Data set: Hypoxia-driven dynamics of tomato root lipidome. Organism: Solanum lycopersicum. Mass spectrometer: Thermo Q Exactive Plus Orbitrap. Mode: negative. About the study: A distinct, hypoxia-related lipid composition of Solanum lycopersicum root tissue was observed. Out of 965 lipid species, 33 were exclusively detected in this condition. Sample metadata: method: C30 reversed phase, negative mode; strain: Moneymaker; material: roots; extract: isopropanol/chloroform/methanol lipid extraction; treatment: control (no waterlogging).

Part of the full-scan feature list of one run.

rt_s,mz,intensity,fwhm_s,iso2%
186,566.3465,2.3e5,30,-
186,513.3327,9.5e4,14,-
186,116.9238,9.3e4,40,-
186,119.9306,7.3e4,16,-
190,130.9278,3.3e5,49,-
190,197.8073,1.9e5,10,-
190,112.9459,9.0e4,19,-
190,199.8044,8.7e4,10,-
190,321.8143,8.2e4,8,-
190,112.9801,8.0e4,40,-
190,163.8394,5.9e4,14,-
190,319.8173,5.5e4,8,-
190,255.2328,5.5e4,27,-
190,312.7691,5.0e4,8,-
190,168.8353,5.0e4,8,-
190,155.8646,5.0e4,11,-
191,115.9153,1.3e5,63,-
191,144.9163,1.0e5,37,-
191,444.1249,7.1e4,10,-
191,158.9675,5.7e4,47,-
191,224.8800,5.0e4,65,-
194,478.2941,1.8e5,26,-
196,468.3694,5.5e4,22,-
198,432.2967,7.7e4,24,-
198,112.9977,5.0e4,8,-
199,572.3843,2.3e5,27,-
199,497.2888,2.3e5,13,-
201,100.9245,4.9e5,25,-
201,115.9607,1.1e5,27,-
201,158.8921,7.4e4,87,-
201,144.9800,7.3e4,29,-
202,144.8668,7.6e4,13,-
202,116.9690,5.1e4,29,-
204,115.8795,1.1e5,29,-
204,494.2889,5.2e4,14,-
206,484.3318,4.1e5,21,-
206,580.3619,1.2e5,10,-
206,112.9801,7.8e4,25,-
206,713.3971,6.5e4,29,-
206,204.8820,6.2e4,75,-
207,197.8072,4.9e5,27,-
207,173.0810,4.8e5,8,-
207,131.0338,3.8e5,16,-
207,557.3591,3.8e5,21,-
207,205.8390,2.4e5,27,-
207,557.3364,2.0e5,21,-
207,153.8676,1.7e5,11,-
207,321.8142,1.6e5,22,-
207,201.1125,1.5e5,6,-
207,170.8323,1.4e5,24,-
207,601.3631,1.4e5,21,-
207,277.8748,1.3e5,27,-
207,257.2124,1.2e5,16,-
207,132.8990,1.2e5,37,-
207,193.9307,1.1e5,85,-
207,196.8538,8.6e4,13,-
207,155.8646,8.3e4,19,-
207,473.2826,6.8e4,14,-
207,634.2670,6.5e4,10,-
207,215.0096,5.2e4,23,-
207,163.0391,5.2e4,41,-
207,119.9063,5.0e4,16,-
209,293.8699,1.8e5,71,-
209,332.8267,1.4e5,71,-
209,116.0340,1.0e5,25,-
209,165.8935,9.3e4,21,-
209,112.9978,9.1e4,22,-
209,137.8907,8.4e4,26,-
209,150.9800,7.5e4,13,-
209,645.3893,6.6e4,18,-
209,203.8831,5.9e4,64,-
209,596.0096,5.1e4,8,-
210,219.2779,3.4e5,17,-
210,204.1512,9.6e4,16,-
210,489.7883,8.1e4,22,-
210,362.8756,6.5e4,40,-
210,135.9013,5.5e4,24,-
212,219.0677,3.5e5,11,-
212,219.1841,3.5e5,19,-
212,343.8524,1.9e5,17,-
212,339.2331,1.3e5,17,-
212,261.9144,1.2e5,17,-
212,181.8887,6.7e4,40,-
212,228.8535,6.5e4,118,-
212,217.8652,6.3e4,17,-
212,198.8560,6.0e4,21,-
212,139.9069,5.7e4,19,-
213,113.0231,1.6e5,14,-
213,127.0389,1.0e5,180,-
213,504.3099,6.3e4,13,-
213,324.7951,5.0e4,28,-
215,219.2810,4.6e5,17,-
215,219.1893,2.4e5,19,-
215,340.8596,2.1e5,19,-
215,179.8914,2.0e5,39,-
215,183.8972,1.5e5,17,-
215,490.7860,1.2e5,16,-
215,193.0372,1.1e5,16,-
215,331.8287,9.9e4,19,-
215,314.7662,7.9e4,17,-
215,182.8991,7.3e4,11,-
215,225.8968,6.7e4,25,-
215,255.1519,6.0e4,16,-
215,194.8532,5.4e4,23,-
217,342.8551,5.1e5,21,-
217,163.8964,3.6e5,25,-
217,194.0352,1.5e5,479,-
217,215.8680,1.0e5,25,-
217,139.0025,9.5e4,225,-
217,322.7977,8.3e4,25,-
217,211.0969,8.1e4,19,-
217,260.9165,7.9e4,16,-
217,219.2090,7.2e4,16,-
217,112.9460,6.8e4,15,-
217,558.3407,6.2e4,28,-
217,333.8250,5.9e4,17,-
217,193.8541,5.8e4,25,-
217,173.8682,5.8e4,17,-
217,185.8942,5.8e4,18,-
217,126.0184,5.5e4,22,-
218,513.3101,4.9e5,21,-
218,117.0180,2.7e5,22,-
218,718.4306,1.0e5,20,-
218,468.2998,6.6e4,31,-
218,323.8845,6.5e4,19,-
218,307.9044,6.4e4,19,-
218,334.8237,6.1e4,45,-
218,262.9117,5.4e4,11,-
220,312.7689,9.8e4,22,-
220,220.2838,8.1e4,17,-
220,491.7839,7.8e4,19,-
220,219.1430,7.5e4,16,-
221,114.9327,5.1e5,43,-
221,150.9900,7.7e4,99,-
221,168.8353,7.6e4,26,-
221,295.8669,7.2e4,26,-
221,630.3777,5.7e4,15,-
221,331.8432,5.4e4,17,-
223,130.9278,3.5e5,59,-
223,135.8936,2.0e5,73,-
223,409.2363,1.1e5,75,-
225,148.9379,1.2e5,70,-
227,116.9227,6.7e4,66,-
227,163.9209,6.6e4,223,-
229,144.9156,5.7e4,12,-
233,100.9245,4.2e5,39,-
233,112.9979,6.1e4,18,-
235,304.8986,1.7e5,96,-
235,115.9151,1.3e5,33,-
235,537.3282,1.1e5,29,-
238,197.8073,1.5e5,6,-
238,195.8102,1.1e5,6,-
238,244.8486,1.1e5,113,-
238,205.8392,1.1e5,8,-
238,115.9608,1.0e5,12,-
238,199.8044,7.6e4,5,-
238,112.9800,5.9e4,32,-
243,101.9400,1.9e5,6,-
244,197.8559,9.0e4,126,-
245,144.9283,1.1e5,52,-
247,101.9400,2.2e5,151,-
247,113.0231,1.5e5,10,-
247,301.9041,9.0e4,94,-
250,207.8362,1.1e5,12,-
250,319.8172,6.9e4,12,-
252,116.9313,6.2e4,49,-
252,233.1909,5.1e4,18,-
255,116.8858,6.1e4,19,-
255,664.4198,5.7e4,16,-
256,115.8789,1.2e5,40,-
256,148.9379,1.1e5,25,-
256,538.3153,9.7e4,19,-
258,422.1405,1.3e5,22,-
260,377.1426,8.3e4,22,-
260,158.9813,5.1e4,16,-
263,195.8102,1.1e5,11,-
265,112.9801,6.8e4,19,-
265,158.9676,5.0e4,35,-
266,115.9154,1.2e5,34,-
266,144.9160,8.7e4,16,-
266,144.9792,8.5e4,19,-
268,117.9177,5.1e5,6,-
268,130.9277,3.4e5,59,-
268,115.9159,1.0e5,19,-
269,365.2368,2.0e5,13,-
269,112.9803,6.3e4,10,-
271,116.9237,7.9e4,16,-
272,193.9307,8.6e4,40,-
274,115.9604,1.2e5,39,-
275,471.3804,1.6e5,18,-
275,418.8763,9.1e4,48,-
277,144.9287,9.3e4,12,-
277,737.3969,8.0e4,14,-
277,112.9884,7.5e4,51,-
277,158.9815,5.5e4,16,-
278,327.1271,1.2e5,22,-
278,116.9238,8.7e4,77,-
280,372.1247,2.0e5,22,-
280,115.9150,1.3e5,17,-
280,158.9677,5.4e4,38,-
280,551.3439,5.1e4,15,-
282,299.7765,5.2e4,78,-
285,297.2437,5.3e4,29,-
289,115.9152,1.2e5,33,-
289,371.8859,6.9e4,32,-
292,112.9977,5.9e4,9,-
295,100.9245,4.7e5,59,-
295,568.3622,2.9e5,29,-
295,197.8073,8.8e4,6,-
295,207.8363,7.2e4,11,-
295,694.4305,6.2e4,19,-
295,205.8391,5.8e4,12,-
295,319.8172,5.6e4,5,-
295,321.8141,5.1e4,8,-
297,112.9978,6.2e4,13,-
298,116.9314,6.1e4,27,-
298,116.8856,5.9e4,17,-
300,158.8921,6.1e4,10,-
301,114.9327,4.9e5,55,-
301,228.9054,6.0e4,19,-
301,398.1403,5.1e4,13,-
303,409.2631,1.4e5,11,-
304,193.9307,9.6e4,43,-
305,144.9789,8.0e4,9,-
306,417.8760,2.1e5,112,-
306,214.9088,5.0e4,70,-
308,480.3098,3.5e5,13,-
308,285.2437,1.4e5,13,-
308,115.9158,1.2e5,6,-
310,112.9977,5.3e4,11,-
313,101.9227,1.5e5,103,-
313,115.8787,1.3e5,14,-
314,170.8324,7.5e4,6,-
315,158.9671,9.6e4,13,-
315,144.9587,8.9e4,41,-
317,117.9238,2.0e5,57,-
317,581.1411,1.1e5,11,40
317,115.9405,6.3e4,27,-
317,239.0595,6.0e4,11,-
319,226.9781,2.6e5,41,-
319,112.9800,1.1e5,16,-
319,453.2894,1.1e5,10,-
319,606.3780,6.6e4,24,-
320,130.9277,3.5e5,20,-
320,425.1588,2.2e5,22,-
320,113.0234,1.9e5,10,-
320,610.9504,5.0e4,35,-
322,115.9605,1.2e5,15,-
322,779.4073,1.0e5,10,-
322,159.0404,9.6e4,14,-
322,144.9799,7.6e4,18,-
323,506.3251,5.5e4,11,-
326,112.9977,6.1e4,28,-
327,115.9152,1.3e5,39,-
328,148.9380,1.3e5,103,-
328,112.9449,1.3e5,19,-
328,428.1872,9.8e4,13,-
328,248.9604,5.9e4,35,-
328,157.9834,5.6e4,16,-
330,349.2421,1.7e5,10,-
330,265.1444,1.6e5,12,-
330,158.9814,1.4e5,28,-
330,158.9088,1.2e5,15,-
330,375.2753,1.2e5,24,-
330,158.9682,1.2e5,23,-
330,112.9802,1.2e5,22,-
330,498.9702,5.7e4,19,-
330,158.9898,5.4e4,30,-
330,530.9343,5.0e4,9,-
331,339.2331,3.2e5,25,-
331,158.9674,1.6e5,10,-
331,429.1946,8.3e4,9,-
331,496.9733,7.8e4,19,-
333,279.2331,2.0e5,19,-
333,113.0229,1.7e5,20,-
333,159.0385,1.2e5,19,-
333,158.9800,1.0e5,38,-
333,383.2594,8.7e4,22,-
333,408.3350,8.3e4,11,-
333,112.9465,7.5e4,11,-
334,112.9884,1.4e5,44,-
334,325.2387,1.1e5,13,-
334,538.1334,8.2e4,19,-
334,597.1886,5.2e4,6,-
334,293.2125,5.1e4,12,-
341,100.9245,4.3e5,19,-
341,341.1426,1.0e5,11,-
342,134.9206,2.1e5,77,-
342,386.1406,1.5e5,13,-
342,115.9227,1.2e5,77,-
345,115.9150,1.2e5,15,-
347,265.1445,1.6e5,7,-
347,115.9593,1.4e5,49,-
347,144.9781,9.1e4,7,-
347,112.9977,5.4e4,8,-
348,130.9278,3.5e5,51,-
350,115.9154,1.6e5,10,-
350,341.2698,5.7e4,15,-
352,144.8653,8.8e4,58,-
352,116.9238,6.7e4,5,-
352,116.8862,6.5e4,34,-
355,144.9162,9.9e4,19,-
356,287.9037,6.1e4,53,-
357,228.9055,6.4e4,50,-
358,193.9307,7.8e4,24,-
360,213.9181,1.1e5,47,-
360,694.4457,5.1e4,15,-
361,257.9086,3.1e5,47,-
361,179.8915,1.2e5,39,-
361,163.8964,1.1e5,28,-
361,225.8970,5.8e4,13,-
363,249.9781,1.1e5,235,-
363,301.9041,8.4e4,48,-
363,116.9314,6.7e4,65,-
363,241.9135,5.5e4,37,-
367,117.9238,1.5e5,12,-
369,117.9178,4.7e5,7,-
369,116.9237,7.3e4,12,-
372,117.9178,4.9e5,7,-
372,144.8668,6.4e4,9,-
374,552.3311,7.9e4,9,-
374,112.9978,5.2e4,13,-
375,144.9284,9.1e4,51,-
376,115.9604,1.2e5,21,-
376,193.9307,8.6e4,40,-
377,111.0074,6.5e4,95,-
377,116.9313,6.5e4,39,-
378,471.3327,7.7e4,28,-
381,197.8559,7.6e4,62,-
383,147.9201,2.8e5,55,-
383,115.8791,1.2e5,20,-
383,210.9159,1.0e5,68,-
384,100.9245,4.2e5,41,-
384,244.8486,9.5e4,53,-
384,116.8866,6.3e4,20,-
387,144.9164,8.3e4,24,-
387,405.2680,5.7e4,10,-
388,112.9799,8.3e4,11,-
390,115.9153,1.1e5,34,-
390,116.9235,6.6e4,22,-
390,371.8859,5.6e4,47,-
391,115.9593,1.1e5,43,-
391,144.9789,8.1e4,38,-
391,299.2593,6.2e4,25,-
391,116.9680,6.1e4,60,-
392,115.9158,1.2e5,13,-
392,112.9976,5.7e4,14,-
394,148.9379,1.1e5,35,-
396,127.0388,8.2e4,18,-
396,597.1891,6.4e4,21,-
398,158.9675,1.5e5,29,-
398,112.9801,1.4e5,12,-
398,402.1614,7.8e4,17,-
400,655.1595,3.3e5,17,-
401,145.0495,3.9e5,318,-
401,117.0180,2.9e5,12,-
401,128.9273,1.5e5,132,-
401,112.9450,1.4e5,26,-
401,112.9883,1.3e5,25,-
401,158.9101,1.2e5,26,-
401,261.9142,1.1e5,31,-
401,112.9978,6.3e4,13,-
403,501.3141,1.4e5,17,-
404,112.9804,1.4e5,15,-
404,204.9398,6.5e4,191,-
404,468.1433,5.9e4,19,-
404,158.9653,5.0e4,30,-
405,146.9222,3.9e5,138,-
405,656.1602,2.1e5,17,-
405,112.9462,1.2e5,21,-
405,165.0400,6.4e4,14,-
407,485.3485,2.7e5,23,-
407,301.2386,1.6e5,12,-
407,158.9081,1.0e5,20,-
407,384.1613,9.3e4,19,-
407,353.1639,8.3e4,10,-
409,339.2330,5.0e5,18,-
409,255.2330,2.2e5,18,-
409,514.1332,2.1e5,18,-
409,248.9603,1.5e5,18,-
409,383.2594,1.3e5,18,-
409,313.0787,1.2e5,17,-
409,398.1615,9.6e4,18,-
409,437.2060,8.3e4,19,-
409,610.3908,7.5e4,9,-
409,371.1531,6.8e4,8,-
409,643.1786,6.7e4,20,-
409,280.8984,5.6e4,17,-
410,113.0229,2.0e5,14,-
410,158.9690,1.4e5,10,-
410,112.9809,1.3e5,21,-
410,159.0387,1.2e5,21,-
410,115.8799,8.2e4,22,-
410,193.9306,7.3e4,25,-
410,367.2855,6.1e4,11,-
410,112.9977,5.2e4,16,-
412,117.9178,4.6e5,15,-
412,112.9801,1.1e5,38,-
413,127.0388,9.5e4,11,-
415,130.9277,3.2e5,64,-
